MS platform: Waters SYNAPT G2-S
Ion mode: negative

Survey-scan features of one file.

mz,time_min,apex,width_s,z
392.211,6.44,3.7e3,5,-
1147.551,6.44,2.6e3,9,1
542.279,6.44,2.4e3,5,-
383.170,6.44,1.5e3,6,-
600.267,6.44,1.4e3,5,-
362.226,6.44,1.3e3,16,-
447.128,6.44,1.2e3,7,-
315.050,6.44,1.1e3,6,-
823.353,6.44,1.0e3,5,-
452.268,6.46,9.5e3,6,-
411.197,6.46,9.1e3,12,-
458.185,6.46,6.6e3,6,1
537.160,6.46,5.4e3,6,1
418.226,6.46,3.4e3,17,1
265.144,6.46,3.3e3,6,-
297.077,6.46,3.2e3,5,-
650.258,6.46,3.1e3,5,1
298.072,6.46,3.0e3,5,-
357.098,6.46,2.8e3,8,-
515.320,6.46,1.8e3,6,-
587.205,6.46,1.8e3,7,-
880.483,6.46,1.8e3,8,-
541.171,6.46,1.8e3,11,-
572.242,6.46,1.7e3,8,-
253.086,6.46,1.7e3,5,-
261.161,6.46,1.6e3,10,-
515.251,6.46,1.6e3,8,-
718.245,6.46,1.5e3,8,-
679.238,6.46,1.2e3,7,-
443.134,6.46,1.1e3,9,-
417.249,6.46,1.1e3,22,-
483.230,6.46,1.0e3,15,-
1119.544,6.46,9.9e2,6,-
471.163,6.46,9.4e2,7,-
300.088,6.47,9.1e3,6,-
378.201,6.47,2.9e3,8,-
322.070,6.47,2.9e3,4,-
365.160,6.47,2.1e3,10,-
503.231,6.47,1.9e3,7,1
578.239,6.47,1.4e3,9,-
456.205,6.47,1.1e3,26,-
261.113,6.49,6.0e3,4,-
331.118,6.49,5.6e3,4,-
693.217,6.49,4.6e3,8,1
347.243,6.49,4.3e3,15,1
466.234,6.49,4.2e3,6,1
263.128,6.49,3.6e3,5,-
321.041,6.49,2.9e3,7,-
181.051,6.49,2.3e3,7,-
451.198,6.49,1.9e3,43,-
473.108,6.49,1.9e3,4,-
227.071,6.49,1.9e3,4,-
385.092,6.49,1.4e3,11,-
287.186,6.49,1.3e3,11,-
488.218,6.49,1.3e3,10,-
370.132,6.49,1.2e3,5,-
595.208,6.49,1.2e3,7,-
361.093,6.49,1.1e3,8,-
301.108,6.49,9.9e2,15,-
447.164,6.49,9.7e2,64,-
365.195,6.51,7.1e3,10,-
267.160,6.51,7.1e3,5,-
273.170,6.51,6.8e3,9,1
323.152,6.51,4.7e3,4,-
271.061,6.51,4.3e3,5,-
437.172,6.51,2.9e3,6,1
417.119,6.51,2.8e3,7,1
943.487,6.51,2.3e3,5,-
433.186,6.51,2.1e3,9,-
469.149,6.51,2.0e3,5,-
341.158,6.51,1.7e3,5,-
229.144,6.51,1.6e3,4,-
259.145,6.51,1.5e3,4,-
635.259,6.51,1.4e3,6,-
255.066,6.51,1.3e3,10,-
335.149,6.51,1.3e3,5,-
479.188,6.51,1.2e3,20,-
494.229,6.51,1.2e3,9,-
478.338,6.51,9.3e2,5,-
461.170,6.52,7.1e3,5,-
469.230,6.52,3.6e3,4,-
493.281,6.52,3.5e3,8,-
573.271,6.52,2.8e3,5,2
530.278,6.52,2.5e3,12,1
341.197,6.52,1.9e3,43,-
553.247,6.52,9.7e2,8,-
401.148,6.54,7.8e3,5,1
580.254,6.54,6.8e3,5,1
309.038,6.54,3.5e3,7,-
992.410,6.54,3.4e3,6,-
841.364,6.54,3.1e3,5,-
355.043,6.54,2.1e3,4,-
257.082,6.54,1.8e3,5,-
375.109,6.54,1.4e3,6,-
255.114,6.54,1.3e3,7,-
478.247,6.54,1.1e3,23,-
507.221,6.54,9.8e2,4,-
357.192,6.54,9.7e2,11,-
414.195,6.54,9.4e2,35,-
389.124,6.56,5.9e3,4,-
365.233,6.56,5.3e3,3,-
698.306,6.56,3.8e3,5,2
435.191,6.56,1.8e3,6,-
412.204,6.56,1.6e3,18,-
342.239,6.56,1.6e3,10,-
411.105,6.56,1.5e3,4,-
541.246,6.56,1.1e3,17,-
604.302,6.58,9.6e3,5,1
665.268,6.58,7.5e3,6,1
637.307,6.58,5.9e3,12,1
388.179,6.58,4.7e3,7,-
541.205,6.58,1.7e3,9,-
785.335,6.58,1.4e3,6,-
572.325,6.58,1.4e3,16,-
455.174,6.58,9.4e2,15,-
265.105,6.59,4.6e3,4,-
839.349,6.59,4.3e3,6,1
557.277,6.59,3.3e3,7,-
350.200,6.59,2.8e3,6,-
425.176,6.59,2.2e3,8,-
368.153,6.59,1.9e3,7,-
447.131,6.59,1.2e3,9,-
520.333,6.59,1.0e3,6,-
243.124,6.62,9.6e3,4,-
416.135,6.62,9.3e3,5,1
289.071,6.62,5.3e3,5,-
663.244,6.62,4.1e3,8,1
499.145,6.62,3.5e3,6,-
394.152,6.62,3.2e3,5,-
445.152,6.62,2.3e3,5,-
119.050,6.62,2.1e3,7,-
221.080,6.62,2.0e3,5,-
547.274,6.62,1.6e3,11,-
567.132,6.62,1.5e3,6,-
469.206,6.62,1.5e3,5,-
509.145,6.62,1.3e3,11,-
321.170,6.62,1.3e3,5,-
448.237,6.62,1.1e3,25,-
315.087,6.64,3.1e3,9,-
649.306,6.64,2.7e3,6,-
528.261,6.64,2.7e3,6,-
362.164,6.64,2.6e3,20,-
349.201,6.64,2.5e3,6,-
493.206,6.64,1.8e3,5,-
376.143,6.64,1.3e3,5,-
402.164,6.64,1.1e3,10,-
477.166,6.64,1.1e3,8,-
493.113,6.66,8.8e3,4,1
480.262,6.66,6.8e3,4,-
689.328,6.66,6.7e3,5,1
405.117,6.66,2.3e3,5,-
647.259,6.66,1.6e3,7,-
525.175,6.66,1.3e3,22,-
737.347,6.66,1.0e3,12,-
415.103,6.67,7.4e3,4,-
317.140,6.67,4.6e3,4,-
257.130,6.67,4.4e3,4,-
466.283,6.67,2.7e3,5,-
389.254,6.67,2.5e3,17,-
373.129,6.67,2.1e3,5,-
533.277,6.67,1.8e3,6,-
505.184,6.67,1.5e3,5,-
486.215,6.67,1.5e3,12,-
654.299,6.67,1.3e3,5,-
373.092,6.67,1.2e3,4,-
503.250,6.67,1.1e3,6,-
335.185,6.67,1.1e3,18,-
571.315,6.67,1.1e3,15,-
446.145,6.69,7.1e3,5,1
529.156,6.69,6.1e3,5,1
545.277,6.69,5.8e3,7,1
412.181,6.69,5.7e3,8,1
517.316,6.69,5.5e3,4,1
149.024,6.69,5.3e3,5,-
403.102,6.69,3.7e3,4,-
431.122,6.69,3.6e3,5,-
387.238,6.69,3.1e3,18,1
299.186,6.69,2.7e3,5,-
273.088,6.69,2.5e3,9,-
523.139,6.69,2.2e3,5,-
401.158,6.69,2.1e3,14,-
149.061,6.69,2.1e3,4,-
502.182,6.69,2.0e3,4,-
463.194,6.69,2.0e3,6,-
405.216,6.69,1.9e3,5,-
313.071,6.69,1.9e3,5,-
297.146,6.69,1.8e3,4,-
570.309,6.69,1.7e3,11,-
597.143,6.69,1.6e3,5,-
474.221,6.69,1.6e3,10,-
795.349,6.69,1.1e3,15,-
583.294,6.69,1.1e3,15,-
571.217,6.69,1.1e3,6,-
502.249,6.69,9.7e2,67,-
383.206,6.71,6.6e3,44,-
409.059,6.71,3.2e3,4,-
327.087,6.71,3.1e3,5,-
423.157,6.71,2.7e3,4,-
431.171,6.71,2.5e3,14,-
369.134,6.71,1.9e3,4,-
